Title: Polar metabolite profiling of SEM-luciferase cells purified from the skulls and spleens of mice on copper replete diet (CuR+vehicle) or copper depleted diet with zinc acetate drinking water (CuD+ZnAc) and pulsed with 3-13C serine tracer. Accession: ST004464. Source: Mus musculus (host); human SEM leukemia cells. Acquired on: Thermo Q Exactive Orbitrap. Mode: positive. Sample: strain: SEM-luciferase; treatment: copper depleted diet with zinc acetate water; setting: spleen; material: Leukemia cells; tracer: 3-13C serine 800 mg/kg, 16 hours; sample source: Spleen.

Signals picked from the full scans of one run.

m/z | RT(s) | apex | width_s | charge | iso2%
366.281 | 981 | 8.8e4 | 128 | - | -
436.317 | 982 | 2.0e5 | 89 | - | -
118.090 | 983 | 9.6e4 | 15 | - | -
356.263 | 984 | 8.3e4 | 114 | - | -
828.560 | 986 | 1.0e5 | 12 | - | -
256.221 | 987 | 1.2e5 | 87 | - | -
710.475 | 988 | 1.1e5 | 5 | - | -
176.102 | 989 | 7.1e5 | 33 | 1 | -
146.092 | 989 | 9.9e4 | 81 | - | -
118.090 | 990 | 9.4e4 | 9 | - | -
709.616 | 991 | 1.3e5 | 8 | - | -
621.160 | 991 | 1.2e5 | 33 | - | -
617.915 | 991 | 1.0e5 | 9 | - | -
618.041 | 991 | 9.6e4 | 8 | - | -
119.085 | 995 | 2.4e5 | 8 | - | -
118.090 | 997 | 8.7e4 | 35 | - | -
351.921 | 997 | 8.6e4 | 66 | - | -
164.102 | 1008 | 2.3e5 | 107 | - | -
119.085 | 1011 | 2.3e5 | 14 | - | -
118.082 | 1013 | 8.5e4 | 14 | - | -
621.286 | 1021 | 8.7e4 | 9 | - | -
617.914 | 1024 | 8.3e4 | 6 | - | -
179.034 | 1027 | 1.5e5 | 28 | - | -
119.085 | 1042 | 2.3e5 | 11 | - | -
